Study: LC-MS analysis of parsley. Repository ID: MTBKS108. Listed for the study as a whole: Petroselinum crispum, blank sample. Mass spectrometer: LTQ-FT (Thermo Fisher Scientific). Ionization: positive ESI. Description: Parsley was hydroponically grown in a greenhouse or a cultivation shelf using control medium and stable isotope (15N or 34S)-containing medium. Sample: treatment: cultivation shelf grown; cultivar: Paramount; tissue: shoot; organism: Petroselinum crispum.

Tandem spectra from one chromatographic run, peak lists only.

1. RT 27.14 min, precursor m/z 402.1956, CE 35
144.9831 = 10
162.9032 = 31
195.0312 = 80
222.9144 = 100
240.1400 = 6
273.0789 = 5
324.9523 = 98
335.8697 = 5
339.8811 = 6
356.2253 = 5
358.1396 = 4
366.3484 = 7
383.2747 = 7
384.3581 = 35
385.0080 = 19
393.1906 = 7

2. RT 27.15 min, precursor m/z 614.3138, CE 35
199.0185 = 13
215.0870 = 16
226.1484 = 14
251.0719 = 16
262.8145 = 19
269.1077 = 27
272.1606 = 13
273.0497 = 12
281.0574 = 25
293.0729 = 13
298.1480 = 14
305.1991 = 13
307.2223 = 13
337.1171 = 20
361.9794 = 12
365.9523 = 12
375.7865 = 19
377.2998 = 43
395.1566 = 18
396.3275 = 12
412.1676 = 84
413.1376 = 42
441.0114 = 34
450.1058 = 28
452.3011 = 16
464.3762 = 18
482.2375 = 40
484.0764 = 12
485.2961 = 16
497.9492 = 16
500.1793 = 17
506.8246 = 14
526.4411 = 17
565.2441 = 13
595.3555 = 32
596.3825 = 100

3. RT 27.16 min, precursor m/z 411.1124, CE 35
213.1417 = 14
231.0958 = 16
248.9990 = 20
260.9665 = 9
277.0721 = 7
320.8865 = 10
349.1290 = 7
365.0924 = 5
375.1978 = 11
392.2031 = 16
393.0417 = 100

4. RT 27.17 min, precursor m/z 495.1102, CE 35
451.1848 = 100

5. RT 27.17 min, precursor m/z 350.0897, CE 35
169.9698 = 13
188.0138 = 100

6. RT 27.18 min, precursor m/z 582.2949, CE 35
184.9285 = 33
225.9435 = 27
231.2245 = 19
274.2613 = 32
294.1957 = 25
317.1407 = 36
335.2373 = 23
338.3583 = 23
356.1472 = 20
358.9337 = 25
359.8896 = 21
401.3614 = 28
402.3425 = 24
403.2282 = 35
420.1824 = 100
423.3532 = 28
430.3165 = 61
432.0385 = 25
433.8367 = 31
435.9697 = 21
450.4678 = 65
451.7731 = 42
476.4616 = 24
489.2134 = 25
500.7168 = 42
507.4915 = 78
509.2420 = 24
523.4903 = 19
536.1153 = 28
537.9278 = 45
545.1273 = 18
563.6981 = 94
564.4826 = 41
565.2808 = 30
573.2801 = 66
575.7974 = 86

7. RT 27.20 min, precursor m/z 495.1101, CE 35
451.2464 = 100

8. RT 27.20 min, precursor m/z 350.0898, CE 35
170.0241 = 12
187.9630 = 100

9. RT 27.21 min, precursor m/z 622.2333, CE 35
213.1599 = 18
218.9853 = 13
229.1964 = 45
231.1283 = 60
249.0874 = 100
252.9585 = 33
305.9361 = 12
357.0922 = 25
372.3467 = 13
374.8360 = 77
392.4312 = 79
393.1771 = 74
399.2742 = 14
400.4448 = 15
403.0453 = 13
410.7872 = 78
412.0096 = 37
414.2319 = 16
455.5530 = 14
458.3614 = 11
460.2225 = 33
475.1292 = 12
493.1056 = 55
500.1163 = 16
502.0158 = 15
518.2133 = 19
535.3073 = 14
555.9667 = 22
562.6497 = 12
564.8759 = 14
576.0620 = 78
577.3391 = 17
586.3391 = 26
603.1480 = 23
604.2319 = 43
612.5924 = 12

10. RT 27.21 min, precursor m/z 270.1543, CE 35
118.8794 = 8
127.9778 = 5
148.0929 = 5
152.9994 = 25
154.1083 = 7
156.1521 = 7
157.1770 = 14
174.1746 = 4
178.1762 = 6
183.1376 = 6
185.0741 = 6
193.8680 = 10
203.8743 = 6
208.0502 = 4
210.2341 = 16
213.2229 = 17
214.0544 = 19
218.9439 = 5
223.8206 = 5
225.0196 = 8
226.1706 = 11
227.0436 = 10
234.2457 = 9
238.3012 = 13
242.0535 = 47
252.1080 = 100
253.0879 = 60
255.0420 = 6
261.2512 = 18
262.2292 = 5

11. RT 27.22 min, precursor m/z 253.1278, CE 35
73.0122 = 17
90.8652 = 95
106.1038 = 5
109.0728 = 11
120.1096 = 11
121.8963 = 14
122.8456 = 15
124.0705 = 7
127.0132 = 7
127.9290 = 5
128.9241 = 6
140.9958 = 4
145.0392 = 14
151.0909 = 16
174.9751 = 5
175.9938 = 4
178.8575 = 9
182.0156 = 44
189.1217 = 6
192.9326 = 5
195.1200 = 4
197.0731 = 12
199.0495 = 14
207.0280 = 33
209.0539 = 5
211.9347 = 9
217.1136 = 19
218.2289 = 4
225.1987 = 30
229.9143 = 9
231.9601 = 4
235.1136 = 100
235.9605 = 6

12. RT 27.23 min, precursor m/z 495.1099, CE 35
451.1794 = 100

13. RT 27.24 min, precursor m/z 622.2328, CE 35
212.9595 = 10
230.9981 = 64
271.1971 = 10
292.0860 = 6
313.1435 = 7
343.9897 = 6
345.1251 = 14
356.9266 = 17
374.3734 = 11
375.0688 = 26
383.1846 = 10
392.9196 = 100
402.2656 = 8
410.7161 = 85
417.5126 = 10
418.2293 = 14
424.4248 = 9
441.3401 = 7
442.2343 = 6
456.1199 = 7
473.0428 = 8
491.9879 = 6
505.2781 = 6
513.5557 = 5
533.2183 = 14
546.8797 = 7
561.3223 = 9
564.9645 = 6
574.9271 = 7
576.0181 = 14
577.8924 = 23
579.4590 = 6
603.2509 = 22
604.3217 = 77
610.4308 = 8
612.8021 = 29

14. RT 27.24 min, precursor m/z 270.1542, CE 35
90.8638 = 4
121.1640 = 5
149.0383 = 4
152.9726 = 25
153.9136 = 6
160.0051 = 4
174.0283 = 7
179.8286 = 5
202.9710 = 13
208.0128 = 9
213.0466 = 9
224.1396 = 7
228.9311 = 36
234.2421 = 14
240.8492 = 8
242.2115 = 37
243.2560 = 8
247.7335 = 6
252.2380 = 100
252.9933 = 99
261.7239 = 5

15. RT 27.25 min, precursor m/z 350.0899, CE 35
170.0652 = 13
187.9680 = 100

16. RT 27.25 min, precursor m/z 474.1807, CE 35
231.0749 = 6
232.0268 = 4
249.9786 = 6
374.8013 = 6
375.9187 = 16
393.1016 = 20
394.0108 = 47
410.8692 = 49
411.9727 = 100

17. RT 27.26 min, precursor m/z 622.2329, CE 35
231.0012 = 33
249.0104 = 34
253.0594 = 8
305.9566 = 10
313.0438 = 7
327.1003 = 9
334.8612 = 7
357.1191 = 20
375.0151 = 41
382.3633 = 9
392.2478 = 31
393.0385 = 70
401.2151 = 11
405.2466 = 7
409.4971 = 8
410.7674 = 100
416.2192 = 7
443.2415 = 10
469.1536 = 7
475.0579 = 9
480.3616 = 7
486.2361 = 15
490.0606 = 22
504.2437 = 6
508.5807 = 17
569.4742 = 11
574.1597 = 10
576.1318 = 40
583.4146 = 7
591.2626 = 10
599.1815 = 12
600.2276 = 15
603.3013 = 33
604.1985 = 19
612.6010 = 9
613.4734 = 10

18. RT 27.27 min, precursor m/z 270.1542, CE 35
97.0899 = 5
116.0842 = 5
153.0584 = 25
166.9842 = 7
170.8634 = 5
208.0155 = 6
217.2212 = 10
222.2285 = 5
225.2687 = 15
225.9642 = 5
228.9595 = 36
234.2296 = 19
242.0827 = 16
242.9309 = 5
246.9314 = 7
252.1459 = 78
253.0131 = 100
260.1277 = 4
261.8492 = 6

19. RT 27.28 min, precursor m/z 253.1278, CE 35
73.0673 = 23
90.8638 = 100
109.0170 = 6
119.9704 = 12
121.9664 = 17
122.8521 = 10
123.9104 = 8
127.0325 = 7
128.9063 = 4
151.0603 = 24
162.9160 = 24
175.0359 = 10
179.2117 = 8
182.0409 = 18
193.1644 = 18
194.0545 = 7
197.1794 = 12
198.7994 = 9
207.0923 = 34
208.9865 = 7
211.8805 = 9
216.9566 = 12
221.8594 = 7
223.1711 = 5
225.0862 = 14
231.2936 = 7
235.1379 = 69
236.1640 = 15

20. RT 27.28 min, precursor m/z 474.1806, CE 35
231.0503 = 6
248.9337 = 10
374.9390 = 15
375.9691 = 14
392.3351 = 5
392.9892 = 31
394.0323 = 43
410.7840 = 100
411.9568 = 81
456.3229 = 5
457.3092 = 7

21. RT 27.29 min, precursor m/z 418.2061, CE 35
120.0596 = 8
166.0036 = 100
238.1079 = 6
400.2426 = 5

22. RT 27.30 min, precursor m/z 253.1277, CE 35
73.0331 = 18
80.9520 = 5
90.8894 = 100
120.0391 = 5
126.9618 = 11
137.1351 = 6
144.9788 = 14
151.1449 = 18
174.9742 = 5
181.9730 = 14
190.8165 = 4
197.1183 = 13
199.1580 = 8
207.0871 = 15
208.9870 = 7
211.0894 = 6
211.8977 = 6
217.0157 = 14
222.1540 = 7
225.1298 = 19
235.1460 = 63
236.1434 = 6

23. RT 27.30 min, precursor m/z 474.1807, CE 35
230.9695 = 6
232.0348 = 5
248.8311 = 9
249.8567 = 6
375.1473 = 13
376.0493 = 12
393.2252 = 29
394.0118 = 41
410.3008 = 8
411.0515 = 66
411.9161 = 100

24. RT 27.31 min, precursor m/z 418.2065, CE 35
120.0590 = 6
166.0768 = 100
400.2084 = 6

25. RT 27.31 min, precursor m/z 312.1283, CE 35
249.0038 = 100
293.9476 = 6
294.8235 = 21

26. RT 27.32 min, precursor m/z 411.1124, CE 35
130.0689 = 20
136.0086 = 14
199.0963 = 5
209.1823 = 5
213.1732 = 85
214.1404 = 6
230.0629 = 7
231.1709 = 21
232.0479 = 8
233.0492 = 15
234.1903 = 8
249.1588 = 15
250.1763 = 13
259.1992 = 7
276.9764 = 6
280.1910 = 26
290.1661 = 9
293.3046 = 7
294.2771 = 6
296.1197 = 15
305.8885 = 5
307.0509 = 5
329.0162 = 4
335.9885 = 6
344.7924 = 4
350.3253 = 4
352.0736 = 6
354.8802 = 14
366.1877 = 15
376.3255 = 9
383.1859 = 4
393.4173 = 73
394.1745 = 100
395.3338 = 7
402.4207 = 15
403.2174 = 12

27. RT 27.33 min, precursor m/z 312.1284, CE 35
248.9133 = 100
294.0901 = 5
294.8253 = 18

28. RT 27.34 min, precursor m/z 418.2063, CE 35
120.0102 = 8
165.9791 = 100

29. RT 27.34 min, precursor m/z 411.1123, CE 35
130.1565 = 5
213.2213 = 97
214.1965 = 10
231.0533 = 45
232.1200 = 10
249.0006 = 21
250.1092 = 28
259.0614 = 5
265.1393 = 12
276.2447 = 6
277.2725 = 8
279.8581 = 20
286.2075 = 7
293.2751 = 14
294.3074 = 7
296.2881 = 9
305.6894 = 11
314.2565 = 5
321.9047 = 7
323.9374 = 5
340.7903 = 10
344.6833 = 7
346.7997 = 7
352.4107 = 12
358.1169 = 11
365.3381 = 14
366.1711 = 12
367.3528 = 13
368.1478 = 7
375.9063 = 20
382.1839 = 7
387.7160 = 6
393.3843 = 81
394.1751 = 100
402.7687 = 41
405.3317 = 6

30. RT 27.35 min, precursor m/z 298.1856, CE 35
88.0024 = 6
118.9883 = 18
136.1291 = 15
152.0375 = 36
161.9161 = 4
165.8636 = 5
167.9710 = 4
180.1188 = 11
182.0074 = 5
196.2164 = 5
198.1110 = 5
200.0229 = 5
205.1558 = 10
220.0543 = 11
228.0376 = 9
229.8642 = 7
234.9053 = 7
238.0598 = 10
240.2014 = 10
249.9728 = 4
251.0385 = 5
253.0350 = 100
254.0543 = 8
257.0527 = 5
259.2592 = 5
262.8538 = 7
268.9758 = 7
270.0966 = 9
279.2704 = 18
280.1967 = 45
281.1356 = 26
282.0394 = 16
282.7743 = 8
284.0773 = 10
289.1437 = 9
289.7839 = 4

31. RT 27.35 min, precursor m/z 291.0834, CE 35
125.9541 = 8
129.1389 = 7
137.0214 = 4
167.9991 = 12
186.0198 = 7
187.2358 = 5
189.0264 = 15
201.0736 = 32
202.9767 = 12
204.8299 = 28
206.9869 = 5
213.1293 = 4
217.1820 = 20
219.0601 = 10
227.0556 = 6
231.1783 = 5
232.2129 = 5
243.2071 = 4
245.1517 = 22
246.8015 = 13
258.9995 = 8
260.0596 = 9
260.8253 = 12
262.9165 = 6
272.0765 = 94
273.1677 = 100
273.9840 = 8
275.9575 = 5
281.1736 = 8

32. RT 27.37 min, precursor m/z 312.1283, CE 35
248.9008 = 100
294.8350 = 18

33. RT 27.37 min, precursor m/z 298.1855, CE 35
91.1221 = 11
118.9224 = 17
152.1001 = 28
166.0025 = 8
171.0961 = 4
187.1606 = 4
198.0593 = 5
200.0761 = 6
220.2424 = 4
235.2382 = 7
238.1687 = 7
244.1235 = 4
245.1703 = 5
252.2036 = 32
253.1172 = 100
254.1399 = 8
256.7648 = 13
263.1506 = 8
270.0248 = 11
275.0264 = 5
279.2020 = 10
280.1576 = 40
281.0669 = 23
286.9422 = 5
289.7702 = 7

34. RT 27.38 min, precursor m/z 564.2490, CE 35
193.0475 = 24
197.9176 = 15
226.9522 = 38
260.0997 = 12
344.2144 = 22
363.2636 = 15
384.0997 = 12
402.0193 = 11
413.0263 = 13
414.2080 = 10
417.4758 = 11
423.0485 = 19
427.8300 = 39
432.3800 = 78
437.5043 = 26
441.3331 = 12
447.0756 = 33
453.1372 = 78
467.3306 = 11
478.4954 = 11
480.3909 = 58
498.5115 = 22
505.4238 = 11
516.3499 = 11
518.3217 = 26
519.1563 = 11
519.8707 = 100
527.3444 = 56
528.2313 = 29
530.8494 = 53
533.8835 = 33
543.4550 = 11
544.2153 = 10
545.1027 = 35
546.3989 = 96
556.4520 = 46

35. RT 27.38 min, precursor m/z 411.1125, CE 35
130.0025 = 6
213.0942 = 75
231.2891 = 13
232.0948 = 10
232.9717 = 8
248.8835 = 12
250.1020 = 23
265.2962 = 6
278.1954 = 5
280.0631 = 5
286.0947 = 4
289.2151 = 4
290.0882 = 5
296.1619 = 7
305.7009 = 17
308.2875 = 6
330.7402 = 6
346.2452 = 4
350.2436 = 4
361.9206 = 5
366.2217 = 15
371.0573 = 14
376.1462 = 18
385.6555 = 5
388.8025 = 13
393.4751 = 24
394.0917 = 100
395.2199 = 5
397.7025 = 15
403.3591 = 17

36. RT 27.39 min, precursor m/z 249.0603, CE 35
108.8976 = 4
114.8790 = 13
126.9785 = 32
144.9232 = 32
173.0146 = 30
174.9687 = 4
190.1232 = 5
193.0075 = 21
203.0561 = 9
205.0081 = 24
206.0045 = 4
207.0238 = 7
212.8793 = 5
216.8551 = 5
222.8898 = 8
227.0304 = 4
231.0318 = 100
232.2567 = 5

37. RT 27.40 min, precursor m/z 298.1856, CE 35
118.9312 = 8
123.8679 = 4
136.0809 = 21
151.9891 = 19
166.1541 = 5
205.9118 = 5
220.0379 = 4
224.1963 = 4
234.9910 = 11
238.2037 = 13
252.2708 = 26
253.0547 = 100
254.1557 = 11
263.1586 = 4
267.0018 = 13
270.2284 = 6
274.7105 = 4
279.2578 = 13
280.0932 = 36
281.0844 = 23
282.1446 = 5
290.1142 = 8

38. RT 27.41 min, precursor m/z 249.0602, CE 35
114.9278 = 10
116.9436 = 4
126.9374 = 27
145.0080 = 34
173.1622 = 28
174.9228 = 5
188.9605 = 5
189.9372 = 7
193.0563 = 9
203.1544 = 8
204.9440 = 15
212.9352 = 5
221.1242 = 6
230.9390 = 100

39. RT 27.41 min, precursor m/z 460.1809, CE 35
165.9989 = 100
177.1286 = 5
442.2581 = 4

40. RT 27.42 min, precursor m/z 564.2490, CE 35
165.9822 = 10
205.1384 = 9
224.1430 = 14
226.0812 = 11
254.1022 = 11
254.8943 = 10
275.1183 = 14
300.1683 = 11
302.3408 = 7
312.3265 = 8
329.3624 = 11
358.1639 = 12
361.8440 = 14
384.2153 = 17
387.9847 = 11
397.1183 = 18
401.4402 = 16
415.0796 = 15
416.9011 = 58
431.2241 = 14
432.1939 = 19
435.3939 = 14
442.9865 = 10
447.3896 = 11
453.1724 = 10
481.2598 = 18
486.9600 = 31
489.1531 = 26
506.2385 = 12
520.1845 = 25
528.1776 = 35
529.1041 = 7
543.4953 = 9
545.5423 = 100
546.4853 = 45
547.5892 = 40
